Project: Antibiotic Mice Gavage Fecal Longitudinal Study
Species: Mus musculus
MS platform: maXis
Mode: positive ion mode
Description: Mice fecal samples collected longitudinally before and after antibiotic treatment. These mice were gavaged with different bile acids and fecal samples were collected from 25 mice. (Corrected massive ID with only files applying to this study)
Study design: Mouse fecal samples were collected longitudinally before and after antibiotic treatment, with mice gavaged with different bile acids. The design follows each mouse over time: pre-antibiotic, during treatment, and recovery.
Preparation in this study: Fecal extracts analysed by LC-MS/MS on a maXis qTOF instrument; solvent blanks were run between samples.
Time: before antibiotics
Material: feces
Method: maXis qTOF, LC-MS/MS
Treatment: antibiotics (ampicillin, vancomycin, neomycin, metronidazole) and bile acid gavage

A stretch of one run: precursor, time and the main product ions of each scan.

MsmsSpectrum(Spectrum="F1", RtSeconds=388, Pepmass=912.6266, peak_mz=[104.1077, 184.0495, 184.0724, 244.1273, 415.2789, 483.2406, 520.3403, 521.3354, 522.3432, 542.3196], intensity=[16, 6, 21, 7, 5, 8, 100, 33, 10, 37])

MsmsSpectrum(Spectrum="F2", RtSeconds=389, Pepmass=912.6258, peak_mz=[104.1061, 184.0708, 244.1285, 520.3379, 521.2880, 521.3411, 522.3138, 542.3218, 543.3328, 673.4478], intensity=[12, 14, 12, 100, 5, 23, 6, 9, 5, 5])

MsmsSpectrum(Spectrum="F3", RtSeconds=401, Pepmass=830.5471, peak_mz=[104.1071, 459.2401, 460.2498, 518.3171, 519.3217, 520.3159], intensity=[28, 27, 11, 100, 29, 7])

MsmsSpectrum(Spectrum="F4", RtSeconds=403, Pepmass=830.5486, peak_mz=[104.1073, 123.0457, 242.1528, 244.1272, 272.1271, 459.2430, 460.2519, 518.3205, 519.3256, 546.2945], intensity=[75, 9, 8, 8, 8, 52, 16, 100, 54, 8])

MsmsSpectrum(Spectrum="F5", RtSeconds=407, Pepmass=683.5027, peak_mz=[163.0652, 163.1152, 172.1186, 187.1050, 251.1991, 337.1881, 355.1879, 387.1503, 388.2287, 683.5017], intensity=[6, 9, 5, 5, 6, 8, 5, 7, 5, 100])

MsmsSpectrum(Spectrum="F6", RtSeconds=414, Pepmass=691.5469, peak_mz=[126.0206, 161.1320, 201.1637, 263.2365, 357.2770, 358.2820, 359.2784, 394.2097, 395.2247, 396.2273], intensity=[23, 8, 7, 7, 100, 34, 7, 7, 7, 8])

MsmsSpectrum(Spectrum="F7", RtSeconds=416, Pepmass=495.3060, peak_mz=[95.0880, 98.9858, 104.1046, 155.0099, 173.0217, 184.0744, 227.1490, 229.0443, 258.1131, 313.2682], intensity=[9, 56, 5, 100, 18, 34, 6, 8, 6, 6])

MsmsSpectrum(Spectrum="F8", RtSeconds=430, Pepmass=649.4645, peak_mz=[173.1222, 279.2260, 319.2244, 335.1994, 335.2224, 337.2296, 353.2306, 367.2477, 471.3520, 649.4664], intensity=[8, 9, 7, 7, 9, 11, 8, 8, 13, 100])

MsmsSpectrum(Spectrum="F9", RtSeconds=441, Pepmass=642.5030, peak_mz=[293.2047, 319.1725, 319.2200, 341.2061, 345.2341, 346.2699, 347.2720], intensity=[4, 4, 53, 3, 6, 100, 14])

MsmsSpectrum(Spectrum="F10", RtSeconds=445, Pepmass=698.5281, peak_mz=[346.2155, 346.2695, 347.2202, 347.2720, 375.2479, 376.2509], intensity=[4, 100, 5, 17, 21, 4])

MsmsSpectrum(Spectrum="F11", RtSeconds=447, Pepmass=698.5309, peak_mz=[204.1010, 265.2360, 275.1743, 306.2764, 345.2361, 346.2662, 347.2144, 347.2694, 375.2527, 554.4300], intensity=[8, 7, 13, 10, 12, 100, 6, 12, 32, 21])

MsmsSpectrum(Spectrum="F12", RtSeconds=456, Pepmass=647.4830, peak_mz=[319.0080, 321.2374, 322.2425, 346.2763, 347.2133, 348.2262, 349.2325, 350.2394, 351.2433, 645.4273], intensity=[6, 100, 22, 8, 9, 8, 17, 13, 9, 6])

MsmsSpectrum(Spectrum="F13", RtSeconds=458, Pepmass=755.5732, peak_mz=[175.1136, 184.0735, 321.2412, 455.2711, 455.3268, 456.3242, 457.2082, 457.3253, 458.3267, 459.3333], intensity=[5, 14, 21, 8, 9, 13, 6, 100, 41, 18])

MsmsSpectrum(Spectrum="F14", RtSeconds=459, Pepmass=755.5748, peak_mz=[126.0211, 145.0458, 184.0717, 225.0961, 321.2463, 456.3282, 457.3269, 458.2763, 458.3244, 459.3286], intensity=[9, 6, 15, 7, 14, 14, 100, 10, 25, 11])

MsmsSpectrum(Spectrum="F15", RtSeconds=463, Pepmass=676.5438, peak_mz=[126.0229, 317.2044, 319.1639, 319.2231, 321.2387, 322.2694, 323.2694, 377.2623, 378.2676, 379.2698], intensity=[4, 5, 4, 6, 95, 100, 25, 91, 19, 7])

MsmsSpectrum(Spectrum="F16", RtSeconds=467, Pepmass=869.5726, peak_mz=[162.9029, 244.1276, 377.2666, 378.2681, 379.2734, 391.1877, 461.3738, 513.3066, 515.2919, 515.3258], intensity=[5, 60, 100, 21, 9, 10, 11, 6, 6, 12])

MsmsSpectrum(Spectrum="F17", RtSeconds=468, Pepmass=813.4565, peak_mz=[377.2659, 378.2599, 387.1585, 413.1746, 414.1737, 429.1711, 444.1837, 457.3372, 459.3061, 459.3408], intensity=[100, 18, 10, 18, 10, 9, 9, 10, 9, 17])

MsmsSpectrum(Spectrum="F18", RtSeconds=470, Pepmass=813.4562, peak_mz=[147.1142, 377.2654, 378.2676, 387.1568, 388.1483, 413.1756, 457.2844, 457.3324, 459.3242, 461.2517], intensity=[8, 100, 36, 15, 9, 8, 11, 14, 12, 15])

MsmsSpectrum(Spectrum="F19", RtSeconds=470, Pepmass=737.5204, peak_mz=[129.0925, 240.1547, 263.2360, 377.2611, 378.2673, 379.2682, 380.2664, 409.1977, 411.2053, 480.2599], intensity=[6, 6, 17, 63, 100, 100, 30, 9, 15, 7])

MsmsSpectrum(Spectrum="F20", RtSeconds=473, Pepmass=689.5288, peak_mz=[331.2181, 335.2554, 336.2592, 363.2485, 377.2636, 378.2704, 379.2716], intensity=[5, 20, 5, 3, 100, 21, 4])

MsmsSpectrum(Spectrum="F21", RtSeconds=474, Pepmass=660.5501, peak_mz=[147.1158, 335.2511, 336.2520, 348.2839, 349.2858, 350.2885], intensity=[3, 15, 6, 100, 19, 4])

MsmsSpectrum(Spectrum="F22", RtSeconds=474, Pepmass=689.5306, peak_mz=[133.0866, 137.1350, 331.2186, 335.2563, 336.2563, 348.2780, 363.2446, 377.2672, 378.2722, 687.4313], intensity=[11, 6, 10, 32, 14, 13, 17, 100, 13, 7])

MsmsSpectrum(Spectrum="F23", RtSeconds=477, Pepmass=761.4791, peak_mz=[125.0600, 133.0788, 151.0763, 160.0801, 161.1202, 184.0738, 408.2758, 431.2240, 665.4353, 761.4811], intensity=[3, 4, 14, 4, 3, 6, 4, 6, 4, 100])

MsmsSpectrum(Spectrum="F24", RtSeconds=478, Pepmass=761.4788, peak_mz=[87.0992, 151.0753, 177.1052, 184.0744, 324.1703, 646.4457, 664.4263, 699.4194, 717.4505, 761.4775], intensity=[4, 5, 4, 7, 4, 4, 17, 4, 5, 100])

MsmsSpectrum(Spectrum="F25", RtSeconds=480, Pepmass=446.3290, peak_mz=[136.0752, 149.0956, 150.1013, 151.0749, 165.0575, 165.0899, 177.0840, 182.0823, 189.1255, 191.1074], intensity=[14, 100, 12, 38, 11, 13, 6, 13, 12, 13])

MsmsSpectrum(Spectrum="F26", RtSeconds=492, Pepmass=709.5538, peak_mz=[351.2655, 353.2201, 353.2626, 354.2686, 355.2679, 377.2577, 378.2813, 379.2190, 379.2820, 380.2798], intensity=[5, 4, 100, 36, 5, 7, 3, 3, 59, 19])

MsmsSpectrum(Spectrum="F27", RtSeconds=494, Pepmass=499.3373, peak_mz=[84.9333, 132.9857, 137.0600, 140.0695, 176.0540, 185.0782, 193.0966, 321.2722, 464.3145, 499.3350], intensity=[7, 7, 6, 16, 7, 6, 7, 6, 7, 100])

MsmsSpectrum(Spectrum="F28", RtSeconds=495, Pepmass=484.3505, peak_mz=[107.0890, 137.0430, 186.0614, 192.0493, 299.1989, 321.2751, 322.2759, 375.1755, 481.3482, 484.3507], intensity=[8, 6, 9, 7, 6, 100, 16, 9, 12, 73])

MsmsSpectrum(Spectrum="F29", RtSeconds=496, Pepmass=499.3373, peak_mz=[109.1001, 124.1184, 140.0686, 234.0827, 281.1895, 319.2472, 481.3274, 483.3337, 497.2758, 499.3397], intensity=[2, 2, 2, 2, 2, 2, 2, 2, 2, 100])

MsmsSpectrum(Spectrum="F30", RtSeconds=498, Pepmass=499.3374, peak_mz=[93.0685, 121.0711, 125.1000, 130.0642, 155.0844, 187.9781, 383.1979, 481.3300, 497.3617, 499.3393], intensity=[2, 2, 2, 2, 2, 4, 2, 6, 3, 100])

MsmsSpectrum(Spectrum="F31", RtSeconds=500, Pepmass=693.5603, peak_mz=[337.2698, 338.2742, 339.2740, 379.2318, 379.2814, 380.2836], intensity=[100, 22, 3, 3, 76, 13])

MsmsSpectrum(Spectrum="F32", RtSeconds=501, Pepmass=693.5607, peak_mz=[337.2688, 338.2724, 339.2744, 379.2797, 380.2836], intensity=[100, 20, 4, 57, 14])

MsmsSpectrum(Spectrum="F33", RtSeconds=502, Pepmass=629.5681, peak_mz=[95.0838, 135.1162, 149.1321, 167.1439, 247.2400, 248.2446, 265.2494, 266.2559, 297.2770, 298.2808], intensity=[10, 21, 8, 10, 70, 20, 71, 18, 100, 26])

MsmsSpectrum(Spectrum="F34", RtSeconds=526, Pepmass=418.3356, peak_mz=[109.0649, 109.1023, 123.0440, 136.0506, 137.0592, 138.0674, 163.0776, 164.0802, 177.0894, 191.1028], intensity=[12, 8, 12, 15, 100, 22, 22, 9, 39, 8])

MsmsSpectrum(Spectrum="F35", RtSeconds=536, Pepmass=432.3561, peak_mz=[123.0787, 150.0658, 151.0735, 152.0772, 191.1061, 216.1348, 349.1784, 375.2065, 414.3401, 415.3484], intensity=[12, 43, 100, 14, 57, 26, 11, 14, 25, 14])

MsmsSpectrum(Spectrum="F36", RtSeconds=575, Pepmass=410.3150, peak_mz=[107.0874, 123.0793, 137.0586, 150.0668, 151.0744, 152.0778, 165.0949, 189.0912, 191.1065, 203.1063], intensity=[8, 11, 9, 20, 100, 13, 9, 18, 34, 8])

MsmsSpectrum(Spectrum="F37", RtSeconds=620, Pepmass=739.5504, peak_mz=[115.0773, 117.0926, 175.1318, 389.2479, 390.2513, 447.2935, 505.3348, 622.4155, 737.4861, 739.5496], intensity=[30, 75, 47, 21, 23, 40, 21, 18, 21, 100])

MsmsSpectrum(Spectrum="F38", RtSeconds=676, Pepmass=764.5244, peak_mz=[117.0915, 157.1223, 186.1225, 215.1460, 244.1653, 247.8289, 380.2392, 438.2823, 467.3091, 764.5276], intensity=[11, 17, 10, 12, 8, 9, 9, 9, 13, 100])

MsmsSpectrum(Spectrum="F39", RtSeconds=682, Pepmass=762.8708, peak_mz=[117.0918, 157.1171, 186.1233, 233.1747, 247.8254, 380.2510, 438.2844, 447.2879, 467.3081, 496.3218], intensity=[71, 65, 98, 53, 53, 63, 100, 54, 85, 100])

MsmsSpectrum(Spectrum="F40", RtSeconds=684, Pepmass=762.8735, peak_mz=[186.1246, 215.1455, 244.1671, 247.8288, 273.1843, 389.2498, 409.2628, 438.2860, 583.3987, 737.5060], intensity=[88, 89, 100, 60, 80, 54, 73, 94, 54, 52])

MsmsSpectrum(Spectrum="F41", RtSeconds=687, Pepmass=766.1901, peak_mz=[175.1333, 186.1240, 206.1405, 409.2631, 438.2893, 447.2859, 679.4589, 764.1905, 764.4362, 764.5211], intensity=[6, 6, 6, 6, 9, 7, 6, 80, 6, 100])

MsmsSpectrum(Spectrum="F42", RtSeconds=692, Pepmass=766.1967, peak_mz=[380.2483, 409.2678, 438.2817, 438.7873, 467.3078, 496.3281, 563.3759, 679.4586, 764.1912, 764.5264], intensity=[6, 5, 11, 6, 7, 6, 10, 6, 83, 100])

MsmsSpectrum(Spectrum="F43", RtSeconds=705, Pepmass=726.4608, peak_mz=[685.3451, 685.4342, 686.4394, 687.4336], intensity=[4, 100, 49, 13])

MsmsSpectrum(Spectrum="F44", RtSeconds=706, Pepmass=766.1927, peak_mz=[101.0707, 186.1255, 215.1424, 226.9516, 244.1692, 247.8256, 438.2863, 496.8384, 764.1961, 764.5308], intensity=[34, 13, 12, 11, 11, 14, 11, 12, 53, 100])

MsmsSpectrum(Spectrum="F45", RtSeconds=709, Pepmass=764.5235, peak_mz=[101.0706, 117.0934, 186.1240, 215.1409, 244.1641, 248.1631, 409.2651, 438.2883, 496.8244, 764.5287], intensity=[38, 11, 16, 14, 13, 13, 12, 17, 12, 100])

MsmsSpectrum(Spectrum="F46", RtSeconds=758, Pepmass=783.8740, peak_mz=[157.1218, 186.1236, 215.1446, 233.1737, 247.8310, 380.2459, 438.2885, 467.3103, 496.3290, 783.8733], intensity=[16, 18, 10, 12, 11, 15, 12, 12, 10, 100])

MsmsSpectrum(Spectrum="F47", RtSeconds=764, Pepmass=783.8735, peak_mz=[157.1200, 186.1240, 267.1782, 302.2066, 305.8689, 409.2644, 438.2885, 467.3102, 467.8098, 783.8736], intensity=[12, 12, 10, 10, 11, 11, 11, 16, 10, 100])

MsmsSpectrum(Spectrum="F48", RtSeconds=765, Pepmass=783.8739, peak_mz=[175.1319, 244.1671, 247.8307, 273.1867, 409.2614, 487.3275, 496.3246, 496.8270, 525.3575, 783.8751], intensity=[19, 18, 29, 18, 13, 12, 15, 14, 11, 100])

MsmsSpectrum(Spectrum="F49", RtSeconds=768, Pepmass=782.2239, peak_mz=[117.0925, 157.1222, 235.1573, 247.8272, 273.1879, 380.2463, 409.2594, 438.2912, 467.3008, 496.3257], intensity=[69, 66, 56, 90, 57, 76, 67, 100, 57, 93])

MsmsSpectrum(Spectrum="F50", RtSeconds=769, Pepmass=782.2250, peak_mz=[157.1215, 186.1232, 215.1442, 233.1766, 273.1894, 447.2999, 467.3137, 496.3337, 496.8322, 525.3447], intensity=[69, 97, 100, 66, 77, 57, 77, 52, 50, 68])
